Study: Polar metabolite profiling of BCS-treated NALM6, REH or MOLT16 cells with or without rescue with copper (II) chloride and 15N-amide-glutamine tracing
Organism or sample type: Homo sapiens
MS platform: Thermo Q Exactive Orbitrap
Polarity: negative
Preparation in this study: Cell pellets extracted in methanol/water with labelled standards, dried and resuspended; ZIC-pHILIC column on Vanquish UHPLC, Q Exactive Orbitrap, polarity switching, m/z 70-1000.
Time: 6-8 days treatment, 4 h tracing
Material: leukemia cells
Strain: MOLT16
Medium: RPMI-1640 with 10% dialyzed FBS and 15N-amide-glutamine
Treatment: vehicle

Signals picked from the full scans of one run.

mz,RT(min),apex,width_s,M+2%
94.981,0.23,3.8e6,11,-
94.981,0.56,3.8e6,21,-
94.981,0.94,3.9e6,6,-
94.981,1.14,4.0e6,23,-
94.981,1.35,4.0e6,9,-
94.981,1.50,4.0e6,9,-
885.551,1.70,6.1e6,13,25
283.265,1.79,1.2e7,16,-
94.981,1.82,4.4e6,18,-
226.019,1.84,3.9e7,22,4
153.998,1.84,2.7e7,31,4
255.234,1.84,1.9e7,15,-
379.007,1.86,1.3e8,21,8
333.014,1.86,1.6e7,21,15
306.986,1.86,1.2e7,21,9
350.976,1.86,8.4e6,21,8
422.997,1.87,1.4e8,21,8
847.001,1.87,7.5e6,22,-
242.014,1.87,7.3e6,21,4
293.176,1.87,5.0e6,18,-
94.981,1.94,4.3e6,12,-
547.964,1.99,6.4e6,13,41
106.042,2.14,3.1e6,6,-
346.051,2.23,3.3e6,15,3
94.981,2.35,4.6e6,25,-
646.987,2.40,3.1e6,9,14
155.987,2.43,1.5e7,7,33
199.977,2.43,3.3e6,7,31
161.037,2.43,3.0e6,7,-
121.001,2.43,3.0e6,12,-
135.058,2.45,2.5e8,7,-
237.052,2.45,1.6e7,4,-
165.068,2.45,1.5e7,9,-
121.042,2.45,1.2e7,9,-
149.037,2.45,7.0e6,9,-
475.111,2.45,5.0e6,4,4
661.057,2.45,3.1e6,6,14
170.003,2.72,5.4e6,16,33
178.993,2.92,3.1e7,95,-
148.996,2.92,2.1e7,95,-
222.983,2.92,7.2e6,65,-
446.972,2.92,5.0e6,53,-
121.001,2.92,4.7e6,53,-
94.981,3.22,4.8e6,89,-
126.970,3.29,3.7e6,7,-
381.971,3.31,3.9e6,29,-
458.910,3.34,1.9e7,38,-
410.961,3.34,8.5e6,20,-
460.905,3.34,3.1e6,35,-
170.011,3.36,3.6e6,20,-
459.913,3.39,3.0e6,35,-
122.993,3.44,8.2e6,10,-
122.993,3.51,1.0e7,4,-
365.975,3.53,1.0e7,31,9
121.001,3.53,4.4e6,6,-
110.993,3.56,1.3e7,15,-
126.970,3.56,1.3e7,15,-
129.021,3.58,2.6e7,15,1
101.025,3.58,3.1e6,16,-
124.996,3.61,5.5e6,17,-
111.010,3.61,3.1e6,15,-
110.993,3.65,1.8e7,6,-
126.970,3.65,1.5e7,6,-
426.938,3.68,2.3e8,23,12
292.965,3.68,1.3e7,43,-
338.958,3.68,1.2e7,21,1
142.965,3.68,5.5e6,64,-
121.001,3.68,4.5e6,58,-
382.948,3.68,3.4e6,56,-
822.911,3.70,8.2e6,9,31
110.993,3.75,2.6e7,6,-
124.996,3.80,7.6e6,12,-
110.993,3.82,3.6e7,7,-
124.000,3.90,3.4e6,14,-
181.993,3.92,6.3e6,19,-
138.003,3.92,5.5e6,19,-
167.006,3.94,4.7e6,22,-
124.996,3.97,1.0e7,10,-
394.752,3.97,3.1e6,8,-
823.914,4.02,3.2e6,13,-
257.876,4.04,5.2e6,3,-
395.173,4.04,3.7e6,10,-
307.004,4.04,3.1e6,16,-
186.958,4.06,8.2e6,57,-
229.960,4.06,6.7e6,46,-
256.974,4.06,4.2e6,9,-
106.997,4.06,3.8e6,7,-
94.996,4.06,3.6e6,14,-
289.954,4.08,3.4e6,46,-
395.178,4.08,3.3e6,5,-
153.994,4.09,1.3e7,22,-
394.763,4.09,3.3e6,10,-
184.962,4.11,7.4e7,64,-
228.952,4.11,1.4e7,45,-
138.970,4.11,3.1e6,23,-
174.003,4.11,3.0e6,14,-
138.993,4.11,3.0e6,10,-
110.993,4.14,6.7e7,15,-
154.965,4.14,4.4e7,48,11
232.974,4.14,2.9e7,16,-
233.982,4.14,2.4e7,6,-
126.970,4.14,1.9e7,28,-
257.993,4.14,1.5e7,13,-
257.971,4.14,1.5e7,6,-
245.982,4.14,1.4e7,12,-
87.885,4.14,7.9e6,15,-
228.979,4.14,7.5e6,11,-
257.964,4.14,6.6e6,15,-
175.011,4.14,6.2e6,13,-
309.985,4.14,6.1e6,13,-
212.985,4.14,6.1e6,12,-
123.988,4.14,5.8e6,17,-
257.876,4.14,3.9e6,3,-
261.996,4.14,3.6e6,16,-
168.985,4.16,1.3e7,39,-
226.009,4.16,4.4e6,16,-
259.970,4.16,3.7e6,6,-
123.010,4.16,3.5e6,59,-
274.980,4.18,7.9e6,14,-
153.994,4.18,1.2e7,6,-
175.487,4.21,3.1e6,12,-
258.978,4.23,1.2e7,4,-
257.874,4.23,8.6e6,4,-
197.482,4.23,4.0e6,7,-
394.759,4.23,4.0e6,3,-
258.088,4.23,3.4e6,3,-
257.956,4.23,3.0e6,10,-
107.993,4.26,1.1e7,39,-
106.997,4.26,5.2e6,14,-
261.974,4.26,3.8e6,4,-
164.019,4.26,3.6e6,35,-
153.994,4.28,1.4e7,9,-
171.989,4.28,7.2e6,38,-
110.993,4.31,7.4e7,9,-
134.009,4.31,4.7e6,22,-
202.988,4.31,3.3e6,22,-
155.978,4.31,3.2e6,9,-
206.991,4.31,3.1e6,32,-
257.993,4.33,2.1e7,7,-
155.994,4.33,1.4e7,36,-
154.986,4.33,1.2e7,45,-
201.993,4.33,8.0e6,35,-
232.994,4.33,4.6e6,21,-
112.989,4.33,4.4e6,32,-
278.984,4.35,3.9e6,8,-
198.003,4.35,3.7e6,35,-
257.873,4.38,9.8e6,12,-
106.997,4.38,4.7e6,4,-
261.974,4.38,3.9e6,13,-
261.216,4.40,3.5e6,14,-
257.960,4.40,4.9e6,19,-
174.003,4.40,4.1e6,20,-
306.967,4.40,3.7e6,14,-
353.975,4.40,3.1e6,22,-
301.011,4.42,6.0e6,21,-
382.966,4.42,3.0e6,12,-
212.985,4.43,6.3e6,23,-
87.997,4.43,3.2e6,19,-
793.938,4.45,2.0e7,20,-
198.991,4.45,1.4e7,36,-
204.980,4.45,9.7e6,22,-
203.996,4.45,9.1e6,25,-
177.980,4.45,5.6e6,19,-
212.019,4.45,3.6e6,33,-
175.487,4.45,3.4e6,15,-
257.982,4.47,3.5e9,21,10
306.986,4.47,5.4e8,21,9
229.987,4.47,3.3e8,21,10
350.976,4.47,1.9e8,28,8
273.977,4.47,7.1e7,21,-
275.980,4.47,7.0e7,21,-
303.975,4.47,6.0e7,21,9
232.974,4.47,3.2e7,20,-
261.981,4.47,2.7e7,21,-
233.982,4.47,2.5e7,21,11
227.006,4.47,2.4e7,21,-
242.982,4.47,2.3e7,21,-
228.014,4.47,1.7e7,20,-
245.982,4.47,1.4e7,21,-
217.987,4.47,1.4e7,36,-
153.994,4.47,1.4e7,12,-
230.982,4.47,1.0e7,21,-
228.979,4.47,8.8e6,20,-
111.996,4.47,5.8e6,36,-
256.975,4.47,5.3e6,21,-
164.990,4.47,5.2e6,117,-
214.988,4.47,5.0e6,22,-
94.996,4.47,4.6e6,16,-
225.998,4.47,4.2e6,7,-
138.003,4.47,4.2e6,14,-
188.985,4.47,3.7e6,9,-
234.970,4.47,3.6e6,21,-
138.993,4.47,3.3e6,6,-
228.997,4.47,3.0e6,21,-
197.988,4.50,1.8e8,41,-
200.019,4.50,3.1e7,25,-
193.009,4.50,1.4e7,38,-
199.984,4.50,8.5e6,36,-
162.003,4.50,6.4e6,25,-
277.976,4.50,6.0e6,26,-
